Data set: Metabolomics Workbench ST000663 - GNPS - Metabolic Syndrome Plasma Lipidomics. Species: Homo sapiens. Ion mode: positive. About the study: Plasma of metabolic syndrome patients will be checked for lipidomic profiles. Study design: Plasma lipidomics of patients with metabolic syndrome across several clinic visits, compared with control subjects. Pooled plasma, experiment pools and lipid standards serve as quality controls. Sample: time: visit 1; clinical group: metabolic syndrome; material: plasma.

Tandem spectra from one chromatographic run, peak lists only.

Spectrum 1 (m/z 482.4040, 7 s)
{"peak_mz": [482.3981, 465.3800, 465.3571, 447.1048, 429.0702, 422.0507, 422.0008, 380.0292, 377.9370, 373.0976, 361.9629, 357.0637, 317.9225, 316.9004, 315.9714, 299.0801, 283.1727, 283.0510, 282.0505, 281.0493, 275.0134, 258.0084, 227.0399, 225.0432, 216.9502, 208.0211, 207.0289, 195.1235, 177.1143, 133.0859, 89.0616],
 "y": [100, 33, 7, 7, 19, 4, 6, 8, 2, 4, 12, 6, 7, 6, 6, 9, 98, 32, 5, 17, 10, 7, 3, 8, 5, 3, 3, 9, 35, 28, 21]}

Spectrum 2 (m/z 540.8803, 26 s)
{"peak_mz": [540.8834, 505.3505, 458.9415, 458.8693, 458.8522, 442.9618, 442.8965, 376.9786, 376.9347, 376.8471, 360.9683, 360.9503, 327.2083, 316.9688, 316.8351, 300.9588, 294.9261, 294.8920, 294.8721, 293.8725, 292.8718, 278.9517, 278.8981, 276.8984, 274.9167, 218.9432, 212.9692, 212.8461, 202.9789, 202.9651, 160.9001, 138.9388, 136.9760, 136.9402, 114.8946, 112.8959],
 "y": [81, 15, 50, 25, 11, 14, 32, 6, 100, 6, 29, 29, 9, 12, 18, 9, 60, 13, 71, 11, 21, 31, 59, 24, 17, 31, 7, 10, 10, 7, 41, 10, 7, 31, 34, 30]}

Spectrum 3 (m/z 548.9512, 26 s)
{"peak_mz": [548.9588, 548.9436, 488.9249, 488.7595, 466.9825, 466.9398, 450.9836, 398.9217, 368.9180, 366.9702, 324.9122, 302.9519, 302.9396, 300.9490, 294.9392, 292.8699, 287.0073, 286.9715, 286.9268, 286.8009, 284.9724, 284.8019, 268.8431, 220.9352, 218.9390, 204.9698, 202.9765, 202.9685, 176.8670, 172.9019, 160.9026, 144.9269, 138.9390, 136.9409, 114.8919, 112.8977],
 "y": [15, 42, 90, 29, 49, 62, 41, 20, 19, 12, 65, 50, 43, 17, 17, 17, 25, 59, 11, 8, 60, 16, 16, 53, 37, 56, 32, 37, 13, 9, 100, 29, 50, 43, 17, 47]}

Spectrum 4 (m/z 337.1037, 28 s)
{"peak_mz": [337.1034, 302.0372, 292.8707, 277.1773, 255.1080, 255.0751, 255.0573, 254.9712, 254.9070, 236.9136, 196.8724, 194.9109, 180.9625, 178.8735, 176.8858, 176.8723, 175.0875, 172.9047, 138.9415, 136.9799, 136.9361, 112.9012, 96.9255, 94.9294],
 "y": [100, 2, 1, 1, 1, 4, 4, 12, 5, 2, 1, 1, 1, 3, 1, 1, 2, 2, 5, 2, 2, 1, 7, 3]}

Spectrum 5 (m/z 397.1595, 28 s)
{"peak_mz": [397.1607, 380.2074, 337.1181, 337.0701, 336.9965, 336.9741, 336.9059, 336.8806, 334.8656, 322.1213, 315.1956, 315.0987, 315.0779, 314.9858, 314.8953, 311.0264, 299.1511, 299.0961, 299.0104, 284.9907, 263.1427, 254.9915, 254.9735, 254.8935, 238.9327, 233.1027, 233.0379, 178.8770, 176.8711, 160.9000, 150.9778, 150.0280, 149.0274, 144.9283, 136.9384, 135.0045],
 "y": [100, 2, 5, 3, 2, 11, 3, 3, 2, 3, 2, 10, 3, 6, 2, 3, 4, 9, 9, 3, 3, 3, 6, 2, 3, 3, 4, 3, 4, 3, 4, 3, 4, 2, 4, 2]}

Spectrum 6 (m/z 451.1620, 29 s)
{"peak_mz": [451.1559, 433.1590, 407.0317, 406.9875, 406.9619, 395.0989, 391.1309, 391.0668, 391.0222, 390.9945, 390.9751, 390.9376, 377.0909, 369.1364, 369.0605, 369.0347, 368.9615, 353.1745, 353.1019, 352.8937, 331.1441, 331.1244, 309.0088, 308.9289, 300.9455, 287.1224, 286.9891, 286.9708, 275.0669, 271.0462, 231.0733, 175.0153, 165.0277, 144.9261, 136.9463, 104.9963],
 "y": [100, 9, 8, 3, 3, 12, 6, 4, 7, 7, 4, 11, 6, 5, 3, 3, 4, 4, 5, 3, 4, 15, 3, 5, 3, 5, 4, 5, 3, 4, 3, 4, 3, 8, 3, 3]}

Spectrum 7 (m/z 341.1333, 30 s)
{"peak_mz": [341.1367, 324.1345, 296.9104, 296.8703, 281.1858, 281.1392, 281.0592, 281.0427, 280.9548, 267.1044, 259.1617, 259.1414, 259.0537, 253.0826, 249.9501, 249.1108, 247.0517, 243.1008, 243.0159, 236.9413, 229.0528, 229.0390, 227.1747, 222.8962, 219.0151, 193.1208, 176.8740, 165.0667, 161.0102, 160.9003, 159.0374, 158.9916, 152.0622, 136.9371, 120.9684, 112.8937],
 "y": [100, 8, 4, 5, 3, 3, 10, 2, 31, 10, 3, 19, 2, 2, 3, 4, 10, 3, 10, 23, 3, 4, 6, 3, 3, 4, 14, 6, 9, 14, 8, 5, 12, 4, 3, 3]}

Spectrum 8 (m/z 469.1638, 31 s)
{"peak_mz": [469.1640, 452.1790, 452.1607, 451.3331, 451.1630, 433.3191, 416.3160, 415.3044, 409.1480, 396.0966, 395.0952, 388.1940, 378.1012, 377.1030, 371.1153, 332.1325, 300.8350, 283.1749, 218.9441, 144.9242, 112.8940],
 "y": [100, 11, 67, 9, 9, 30, 9, 20, 23, 12, 14, 11, 3, 8, 38, 21, 5, 22, 6, 7, 5]}

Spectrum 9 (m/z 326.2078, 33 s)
{"peak_mz": [326.2076, 309.2327, 309.2116, 309.2001, 309.1595, 291.1676, 265.1899, 263.8987, 263.1987, 253.1533, 245.0908, 199.0187, 190.0938, 179.1037, 175.0846, 161.0953, 119.0882, 102.1363, 88.1132, 59.0649, 59.0511],
 "y": [100, 4, 5, 17, 5, 2, 2, 3, 5, 2, 3, 1, 4, 1, 1, 4, 4, 10, 9, 1, 2]}

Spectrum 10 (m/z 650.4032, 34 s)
{"peak_mz": [650.4013, 588.1431, 530.0876, 456.1574, 454.1882, 453.1635, 438.2043, 437.1983, 437.1816, 432.2332, 415.2077, 295.1196, 281.1418, 236.1645, 235.1927, 219.1736, 203.1456, 135.0803, 119.0850],
 "y": [91, 7, 4, 3, 4, 4, 2, 6, 2, 26, 89, 3, 6, 5, 7, 100, 4, 9, 19]}

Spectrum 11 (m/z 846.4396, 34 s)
{"peak_mz": [846.4370, 432.2357, 415.2089, 397.1990, 295.1168, 281.1373, 135.0804, 119.0858],
 "y": [14, 44, 100, 3, 3, 10, 5, 14]}

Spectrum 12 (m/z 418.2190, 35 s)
{"peak_mz": [418.2214, 401.1589, 383.1653, 121.0916, 120.0889, 119.0853, 119.0499, 117.0717, 111.0432, 105.0674, 92.0567, 91.0530, 83.0507],
 "y": [100, 11, 22, 29, 80, 100, 8, 11, 3, 7, 4, 4, 4]}

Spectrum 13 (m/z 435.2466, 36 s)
{"peak_mz": [435.2462, 418.2185, 417.2127, 379.1059, 361.0916, 298.1457, 297.1167, 284.1473, 283.1427, 282.1439, 229.0034, 183.0414, 165.0299, 159.0201, 149.0697, 147.0238, 138.0886, 137.0866, 136.0847, 135.0794, 121.0930, 120.0893, 119.0855, 117.0096, 108.0892, 107.0881, 91.0590, 83.0510],
 "y": [20, 100, 7, 4, 4, 2, 2, 5, 7, 3, 23, 10, 9, 2, 2, 3, 3, 4, 12, 13, 9, 31, 31, 5, 4, 4, 2, 2]}

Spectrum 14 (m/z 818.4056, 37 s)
{"peak_mz": [818.4106, 454.1663, 453.1878, 453.1743, 438.1954, 437.1930, 432.2383, 416.2070, 415.2103, 404.3041, 404.2065, 387.1985, 387.1778, 281.1402, 267.1154, 147.0658, 119.0851, 105.0713],
 "y": [4, 8, 3, 3, 4, 9, 72, 3, 100, 3, 20, 2, 17, 7, 6, 3, 16, 2]}

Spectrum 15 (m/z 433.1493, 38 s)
{"peak_mz": [416.2141, 415.2105, 398.2012, 295.1171, 282.1413, 281.1373, 147.0649, 136.0840, 135.0807, 133.0656, 129.0552, 120.0895, 119.0865, 117.0697, 107.0867, 91.0559, 69.0353],
 "y": [96, 87, 2, 3, 9, 17, 5, 11, 45, 3, 4, 26, 100, 2, 10, 4, 3]}

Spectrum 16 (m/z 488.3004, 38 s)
{"peak_mz": [488.2947, 453.3298, 415.2037, 411.1759, 281.1387, 135.0766, 119.0890, 74.1003],
 "y": [100, 12, 27, 16, 3, 9, 8, 49]}

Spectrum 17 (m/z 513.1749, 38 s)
{"peak_mz": [513.1805, 471.1766, 471.1503, 453.1575, 379.1176, 379.0954, 327.2095, 319.0943, 277.0697, 259.0666, 251.0584, 247.0682, 245.0304, 233.0487, 217.0545, 215.0412, 185.0103, 142.9989, 124.9910, 98.9752],
 "y": [100, 11, 2, 42, 4, 1, 3, 3, 7, 11, 2, 1, 2, 7, 2, 1, 7, 1, 5, 2]}

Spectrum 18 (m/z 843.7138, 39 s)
{"peak_mz": [455.1620, 454.1641, 453.1671, 437.1951, 433.2498, 432.2349, 429.3322, 429.2722, 429.2070, 428.3040, 416.2234, 416.2028, 415.2159, 412.3071],
 "y": [2, 3, 100, 18, 6, 13, 7, 12, 3, 2, 3, 12, 22, 2]}

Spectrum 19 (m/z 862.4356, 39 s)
{"peak_mz": [454.1767, 453.1599, 448.2328, 437.1968, 432.2357, 431.2003, 415.2098, 297.1333, 295.1230, 281.1423, 279.1227, 135.0819, 133.0612, 119.0862],
 "y": [5, 3, 14, 3, 32, 12, 100, 20, 2, 6, 3, 3, 2, 10]}

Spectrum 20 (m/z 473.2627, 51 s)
{"peak_mz": [473.2627, 409.2013, 409.1744, 59.0636],
 "y": [100, 1, 2, 52]}

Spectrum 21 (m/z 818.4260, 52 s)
{"peak_mz": [818.4219, 524.2563, 454.1716, 453.1697, 434.2505, 433.2471, 432.2385, 417.2535, 417.2147, 416.2145, 415.2131, 413.8838, 404.2200, 403.2296, 403.1995, 402.2366, 402.2054, 397.1919, 387.2357, 387.1931, 386.2033, 385.1980, 332.2816, 331.1281, 282.1383, 281.1348, 253.1326, 252.1295, 251.1285, 135.0820, 134.0655, 133.0625, 119.0878],
 "y": [26, 3, 6, 3, 9, 11, 24, 3, 35, 45, 79, 4, 23, 7, 3, 6, 3, 4, 9, 100, 21, 17, 2, 10, 3, 9, 7, 17, 26, 4, 3, 6, 15]}

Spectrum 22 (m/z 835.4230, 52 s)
{"peak_mz": [835.4200, 439.2281, 437.1911, 421.2174, 420.2145, 287.1452],
 "y": [40, 3, 12, 100, 3, 3]}

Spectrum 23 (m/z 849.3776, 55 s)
{"peak_mz": [849.3727, 789.1326, 453.1654, 437.1912, 435.2353, 435.1666, 434.2420, 433.7603, 418.2145, 417.2136, 416.2172, 415.2109, 119.0857],
 "y": [43, 6, 10, 97, 3, 100, 2, 2, 3, 8, 9, 9, 2]}

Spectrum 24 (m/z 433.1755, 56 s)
{"peak_mz": [433.1727, 416.2141, 415.2091, 398.2043, 282.1409, 281.1396, 147.0635, 136.0836, 135.0817, 134.0675, 133.0658, 129.0575, 120.0893, 119.0861, 108.0897, 107.0870],
 "y": [11, 100, 27, 2, 15, 14, 2, 11, 22, 7, 13, 3, 24, 59, 2, 5]}

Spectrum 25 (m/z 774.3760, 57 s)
{"peak_mz": [432.2361, 415.2097, 397.1985, 360.1843, 343.1549, 281.1385, 163.0754, 135.0813, 119.0861],
 "y": [37, 100, 2, 9, 12, 10, 13, 3, 12]}

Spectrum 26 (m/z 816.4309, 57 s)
{"peak_mz": [816.4236, 474.2839, 473.1441, 457.2549, 439.2466, 437.1980, 432.2360, 415.2097, 402.2234, 397.1987, 385.2002, 281.1366, 263.1268, 261.1107, 251.1270, 235.1356, 135.0793, 133.0645, 119.0867],
 "y": [26, 22, 3, 12, 21, 3, 40, 100, 22, 7, 31, 7, 9, 7, 43, 3, 4, 10, 18]}

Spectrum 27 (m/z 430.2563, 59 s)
{"peak_mz": [430.2512, 413.1967, 395.1893, 395.1619, 279.1213, 263.1279, 251.1319, 134.1086, 133.0651, 129.0546, 119.0860, 111.0442, 105.0740, 88.1149, 69.0354],
 "y": [47, 80, 6, 4, 51, 8, 19, 3, 100, 4, 7, 2, 2, 26, 5]}

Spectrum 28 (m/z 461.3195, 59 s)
{"peak_mz": [461.3200, 444.2595, 444.2451, 444.2112, 426.2320, 423.1010, 416.2144, 415.2214, 384.1840, 338.1964, 310.1718, 309.1718, 282.1442, 281.1505, 281.1351, 276.1667, 250.1182, 249.1157, 239.1601, 186.0989, 178.1303, 177.1241, 176.1143, 162.1342, 148.1203, 147.1129, 136.0830, 135.0800, 134.0727, 133.0673, 131.0334, 130.0602, 120.0879, 119.0845, 91.0546, 69.0365],
 "y": [64, 6, 49, 11, 66, 4, 100, 16, 20, 4, 40, 17, 3, 5, 7, 8, 29, 48, 5, 4, 7, 8, 3, 4, 7, 12, 21, 41, 6, 18, 3, 5, 50, 80, 3, 5]}

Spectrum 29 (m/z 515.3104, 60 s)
{"peak_mz": [515.3118, 473.1469, 473.1301, 453.1517, 409.1800, 119.0857, 119.0290, 100.1162, 100.1093, 59.0632],
 "y": [100, 1, 5, 1, 2, 3, 1, 1, 2, 16]}

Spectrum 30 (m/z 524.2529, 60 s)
{"peak_mz": [524.2598, 507.2247, 451.1980, 451.1616, 433.1527, 395.1013, 387.1902, 377.0855, 339.0423, 331.1299, 165.0337],
 "y": [10, 3, 2, 100, 11, 35, 11, 6, 2, 14, 4]}

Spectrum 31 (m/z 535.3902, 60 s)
{"peak_mz": [535.3898, 517.3887, 500.2365, 499.3625, 493.1955, 475.2681, 453.1908, 453.1727, 431.3080, 414.9552, 413.0157, 405.2880, 403.3625, 394.0979, 394.0782, 393.0633, 389.2713, 345.1879, 256.9602, 184.0679, 135.1181, 102.1297, 71.0896],
 "y": [100, 5, 10, 12, 2, 17, 5, 5, 7, 42, 9, 4, 7, 9, 4, 2, 11, 4, 7, 4, 4, 2, 3]}

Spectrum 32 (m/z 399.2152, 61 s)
{"peak_mz": [399.2141, 343.1250, 338.9625, 338.9481, 299.1776, 299.1630, 297.1481, 268.1045, 256.9654, 237.1614, 235.1456, 235.0611, 220.1265, 214.9553, 199.0731, 133.1005, 133.0654, 120.0890, 119.0860, 107.0885, 101.0992, 59.0600],
 "y": [35, 9, 16, 2, 3, 5, 2, 2, 4, 5, 16, 2, 3, 3, 7, 4, 5, 3, 100, 2, 3, 3]}

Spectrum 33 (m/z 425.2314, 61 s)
{"peak_mz": [408.1694, 365.1651, 352.1027, 352.0871, 351.0920, 233.0002, 190.9868, 175.0157, 133.0663, 119.0806, 83.0441],
 "y": [29, 100, 27, 18, 36, 7, 20, 6, 11, 10, 35]}

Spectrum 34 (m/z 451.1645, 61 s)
{"peak_mz": [451.1629, 434.1774, 433.1513, 395.1011, 387.1989, 387.1871, 377.0886, 331.1311, 227.0434, 175.0136, 147.0178, 120.0869, 119.0830, 117.0060, 83.0493],
 "y": [100, 52, 28, 44, 13, 6, 11, 23, 2, 9, 3, 9, 17, 6, 4]}

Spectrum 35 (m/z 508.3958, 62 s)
{"peak_mz": [491.3794, 491.3614, 490.4010, 473.3935, 473.3582, 466.2543, 455.3490, 455.2982, 452.1687, 449.1891, 437.3449, 437.3354, 427.3655, 413.3329, 409.3372, 403.3645, 403.3421, 395.3291, 391.3489, 389.2661, 385.3507, 377.2777, 375.2499, 371.2873, 359.2589, 357.2754, 325.2560, 325.2318, 317.2525, 317.2397, 297.2150, 267.2109, 227.1444, 223.1693, 187.1527, 143.0877],
 "y": [60, 11, 8, 12, 100, 11, 41, 8, 16, 11, 9, 15, 37, 28, 8, 43, 16, 10, 12, 10, 21, 12, 10, 10, 7, 9, 7, 9, 18, 7, 6, 8, 9, 18, 7, 16]}

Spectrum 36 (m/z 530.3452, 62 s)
{"peak_mz": [530.3455, 513.1891, 513.1331, 477.3776, 474.1451, 415.2154, 281.2490, 133.0891, 116.1085, 102.1297, 88.1126, 74.0951],
 "y": [100, 13, 2, 5, 12, 5, 3, 2, 2, 3, 11, 6]}

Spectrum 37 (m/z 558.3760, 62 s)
{"peak_mz": [558.3755, 541.3831, 541.3355, 541.2268, 498.1715, 102.1270, 88.1134],
 "y": [100, 9, 15, 20, 20, 28, 5]}

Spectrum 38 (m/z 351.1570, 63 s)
{"peak_mz": [351.1573, 333.2313, 319.2341, 319.2159, 277.0844, 259.0732, 249.0819, 233.0992, 233.0882, 233.0572, 231.0795, 221.0975, 218.0707, 203.0862, 202.0736, 201.1237, 193.0636, 177.0668, 159.1192, 133.0282, 119.0845],
 "y": [19, 6, 4, 4, 100, 19, 7, 4, 4, 23, 15, 18, 4, 8, 9, 2, 70, 4, 4, 5, 9]}

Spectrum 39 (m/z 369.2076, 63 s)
{"peak_mz": [352.1857, 352.1608, 351.0573, 296.0962, 278.0868, 277.0850, 260.0750, 234.0740, 234.0606, 232.0904, 221.0584, 219.1001, 204.0838, 203.0825, 194.0684, 193.0658, 175.1368, 173.0950, 165.0710, 158.0698, 157.1030, 155.0852, 145.1018, 133.0657, 133.0253, 119.0879],
 "y": [6, 35, 5, 6, 100, 27, 9, 3, 9, 8, 3, 10, 3, 4, 30, 11, 2, 14, 4, 2, 6, 2, 7, 12, 3, 4]}

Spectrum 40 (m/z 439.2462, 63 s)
{"peak_mz": [439.2437, 318.9726, 305.1773, 261.1111, 258.9664, 256.9662, 232.9644, 214.9491, 212.8908, 133.0677, 119.0856, 111.0417, 88.1159],
 "y": [40, 20, 4, 75, 11, 23, 17, 16, 10, 13, 100, 7, 3]}
